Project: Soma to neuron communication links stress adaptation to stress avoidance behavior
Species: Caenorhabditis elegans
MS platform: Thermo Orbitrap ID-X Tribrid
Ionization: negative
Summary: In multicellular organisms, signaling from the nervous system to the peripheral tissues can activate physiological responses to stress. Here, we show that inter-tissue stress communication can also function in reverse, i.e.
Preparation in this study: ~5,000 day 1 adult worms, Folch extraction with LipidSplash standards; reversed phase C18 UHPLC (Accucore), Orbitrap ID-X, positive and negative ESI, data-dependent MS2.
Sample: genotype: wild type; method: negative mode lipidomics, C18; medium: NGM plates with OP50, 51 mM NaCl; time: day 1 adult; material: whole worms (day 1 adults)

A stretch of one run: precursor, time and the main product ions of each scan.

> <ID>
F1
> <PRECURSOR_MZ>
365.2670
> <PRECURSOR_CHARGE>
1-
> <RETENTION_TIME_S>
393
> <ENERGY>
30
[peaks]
283.2656/100
98.1664/23
50.8869/22
135.4564/22

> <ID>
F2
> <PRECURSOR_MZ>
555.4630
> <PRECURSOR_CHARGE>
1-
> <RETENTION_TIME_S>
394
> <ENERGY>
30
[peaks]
555.4650/100
59.0140/6
224.5060/5
113.5001/5
186.0617/5
92.2458/5

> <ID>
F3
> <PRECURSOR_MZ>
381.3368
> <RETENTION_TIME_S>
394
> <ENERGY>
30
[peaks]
144.4227/100

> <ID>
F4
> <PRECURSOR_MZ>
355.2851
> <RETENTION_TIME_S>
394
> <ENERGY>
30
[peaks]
355.2831/100
59.0139/74
346.6519/51
315.3598/48

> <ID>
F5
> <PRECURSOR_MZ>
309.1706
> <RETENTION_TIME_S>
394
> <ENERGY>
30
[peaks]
84.1245/100

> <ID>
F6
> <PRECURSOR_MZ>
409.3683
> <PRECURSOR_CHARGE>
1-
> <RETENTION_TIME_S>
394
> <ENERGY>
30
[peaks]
409.3712/100
365.3051/3
59.0138/2
57.0347/1
391.3252/1
121.0300/1
87.0089/1
99.0452/1
97.0661/1
113.0609/1
73.0293/1

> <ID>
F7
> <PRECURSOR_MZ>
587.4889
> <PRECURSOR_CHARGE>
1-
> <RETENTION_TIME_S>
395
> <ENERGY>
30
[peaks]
70.2513/100
100.4375/83
130.9177/81

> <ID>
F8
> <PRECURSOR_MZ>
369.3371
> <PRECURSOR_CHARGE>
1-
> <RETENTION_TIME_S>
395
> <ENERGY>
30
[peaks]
323.3341/100
59.0140/89
262.3134/62

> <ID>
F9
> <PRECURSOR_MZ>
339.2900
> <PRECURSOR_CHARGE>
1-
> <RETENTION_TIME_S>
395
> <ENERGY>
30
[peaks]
339.2871/100
189.8347/8
164.9924/7

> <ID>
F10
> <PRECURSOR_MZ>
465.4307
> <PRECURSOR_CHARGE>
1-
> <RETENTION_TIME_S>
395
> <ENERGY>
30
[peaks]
465.4341/100
59.0139/25
407.1114/11
295.3590/10
365.1669/9
180.8398/9

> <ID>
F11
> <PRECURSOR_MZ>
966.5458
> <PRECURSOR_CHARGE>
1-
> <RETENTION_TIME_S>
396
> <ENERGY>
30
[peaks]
141.0168/100
301.2205/10
736.9348/6
108.8510/6
568.1989/5

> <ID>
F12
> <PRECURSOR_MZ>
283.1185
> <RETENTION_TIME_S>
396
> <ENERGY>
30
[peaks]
83.0505/100

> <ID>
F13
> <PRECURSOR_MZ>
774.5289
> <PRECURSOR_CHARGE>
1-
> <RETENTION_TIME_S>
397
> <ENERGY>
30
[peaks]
281.2487/100
295.2285/95
89.9255/16
311.2222/15
283.2614/14
133.0864/14
268.1400/13
197.8335/13
171.1034/12

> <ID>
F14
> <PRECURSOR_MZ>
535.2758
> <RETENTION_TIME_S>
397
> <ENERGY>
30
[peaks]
365.7975/100
107.3722/83
98.2212/82
93.6770/80

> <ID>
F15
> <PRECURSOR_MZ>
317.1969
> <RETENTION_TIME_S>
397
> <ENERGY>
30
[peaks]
59.0139/100
317.2004/80
99.0457/66
57.0347/44
257.1406/40
87.0088/40
287.8676/33
94.8958/29

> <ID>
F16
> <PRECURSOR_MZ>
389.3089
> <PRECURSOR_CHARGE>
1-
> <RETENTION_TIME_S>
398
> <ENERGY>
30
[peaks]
59.0138/100
99.0447/8
129.0336/7
281.2191/7

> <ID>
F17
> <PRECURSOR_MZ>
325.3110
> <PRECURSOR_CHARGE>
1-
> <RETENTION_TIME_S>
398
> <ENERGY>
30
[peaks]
325.3132/100
195.1478/10
112.0588/10

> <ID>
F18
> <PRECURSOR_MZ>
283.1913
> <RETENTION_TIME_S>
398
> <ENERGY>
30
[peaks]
283.2641/100
283.1971/1

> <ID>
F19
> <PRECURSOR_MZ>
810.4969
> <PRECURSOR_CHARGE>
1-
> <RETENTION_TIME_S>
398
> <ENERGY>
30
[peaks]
301.2173/100
257.2274/24
168.0429/7
526.2941/7
224.0692/5
302.2207/5
203.1803/4
810.5074/3

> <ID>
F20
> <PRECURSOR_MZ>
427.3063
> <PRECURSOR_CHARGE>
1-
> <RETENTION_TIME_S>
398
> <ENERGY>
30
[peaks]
59.0139/100
335.5519/42
73.0564/41

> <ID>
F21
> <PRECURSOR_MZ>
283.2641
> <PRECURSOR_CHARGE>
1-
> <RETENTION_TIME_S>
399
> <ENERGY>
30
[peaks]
283.2641/100
83.0499/1

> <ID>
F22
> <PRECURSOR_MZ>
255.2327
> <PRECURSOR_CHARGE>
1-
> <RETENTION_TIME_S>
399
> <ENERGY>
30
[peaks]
255.2324/100
189.0399/1

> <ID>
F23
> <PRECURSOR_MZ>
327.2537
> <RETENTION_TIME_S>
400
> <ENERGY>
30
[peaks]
327.2562/100
59.0139/46
309.2454/27
131.9114/22
241.0424/20
128.1080/17

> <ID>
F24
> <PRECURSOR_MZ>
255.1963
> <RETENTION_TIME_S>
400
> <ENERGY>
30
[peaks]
255.1969/100
211.1331/7

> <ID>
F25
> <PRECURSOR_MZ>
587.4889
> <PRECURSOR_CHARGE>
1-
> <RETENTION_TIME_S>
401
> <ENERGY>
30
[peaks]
103.4060/100
164.4878/95
82.5220/94
252.3241/93
112.9251/87
69.2296/79
70.2163/78
71.4248/78

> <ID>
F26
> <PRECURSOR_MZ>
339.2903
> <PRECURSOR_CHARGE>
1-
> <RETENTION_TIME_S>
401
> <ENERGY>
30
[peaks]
339.2875/100
79.0652/7
200.2466/6
59.8978/6

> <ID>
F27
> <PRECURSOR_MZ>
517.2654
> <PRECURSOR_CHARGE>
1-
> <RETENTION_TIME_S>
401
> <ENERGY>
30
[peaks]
159.0845/100
59.0140/8
91.0219/3
315.0877/3
293.0548/3
99.0457/3
297.9017/3
272.9191/2
260.1173/2

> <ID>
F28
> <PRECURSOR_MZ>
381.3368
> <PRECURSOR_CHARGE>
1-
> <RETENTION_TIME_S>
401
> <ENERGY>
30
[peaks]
381.3412/100
105.1354/13
124.7832/13
59.4919/13
267.7029/13
146.7731/13
181.3544/12

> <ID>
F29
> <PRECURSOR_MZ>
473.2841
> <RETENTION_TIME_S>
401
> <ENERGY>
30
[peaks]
473.2827/100
59.0139/27
87.0087/11
64.0100/6

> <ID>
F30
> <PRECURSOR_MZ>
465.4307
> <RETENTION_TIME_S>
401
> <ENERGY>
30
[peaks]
465.4358/100
59.0140/31
216.8483/15
62.0248/13
350.0221/13

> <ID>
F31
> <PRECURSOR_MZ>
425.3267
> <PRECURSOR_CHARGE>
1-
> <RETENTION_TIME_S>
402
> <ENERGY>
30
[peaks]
425.3268/100
367.7043/55
170.9475/42
266.1795/41
255.2766/41

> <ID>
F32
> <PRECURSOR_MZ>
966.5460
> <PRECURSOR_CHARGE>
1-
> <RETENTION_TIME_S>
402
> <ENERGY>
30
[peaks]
141.0168/100
301.2190/9
161.8344/4
119.8955/3
121.9607/3
210.9798/3
342.1545/3
163.9041/3
133.0658/3

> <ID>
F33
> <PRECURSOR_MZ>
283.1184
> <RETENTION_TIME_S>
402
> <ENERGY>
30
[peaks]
83.0502/100

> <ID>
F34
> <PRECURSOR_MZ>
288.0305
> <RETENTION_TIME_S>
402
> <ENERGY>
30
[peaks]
59.0138/100
227.9726/17
203.9729/12
228.9817/5
185.9630/3
246.1745/2
196.0906/2

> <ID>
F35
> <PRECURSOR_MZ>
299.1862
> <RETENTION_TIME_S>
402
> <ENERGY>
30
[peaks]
299.1889/100
59.0138/92
87.0088/68
57.0354/35
282.2448/33
100.1279/31

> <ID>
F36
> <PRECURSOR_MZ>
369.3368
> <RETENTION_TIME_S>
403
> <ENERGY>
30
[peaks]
369.3416/100
59.0139/67
131.1545/44
275.1464/38

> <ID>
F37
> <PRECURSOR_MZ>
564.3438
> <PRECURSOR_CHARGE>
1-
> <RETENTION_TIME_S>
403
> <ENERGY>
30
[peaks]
564.3442/100
99.0085/3
346.1782/1

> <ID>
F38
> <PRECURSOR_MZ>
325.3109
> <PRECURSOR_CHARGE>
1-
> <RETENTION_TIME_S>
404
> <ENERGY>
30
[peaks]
325.3136/100
82.7550/11
90.6561/11
319.4626/11
145.6011/10

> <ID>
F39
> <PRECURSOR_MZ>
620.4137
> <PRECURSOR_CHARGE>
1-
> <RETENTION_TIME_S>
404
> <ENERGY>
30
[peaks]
99.0086/100
423.8896/12
541.5405/11
172.9758/10

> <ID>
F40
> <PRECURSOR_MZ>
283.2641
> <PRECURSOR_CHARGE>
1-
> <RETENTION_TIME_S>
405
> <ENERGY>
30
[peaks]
283.2641/100
283.1964/1
283.3466/1
283.1558/1
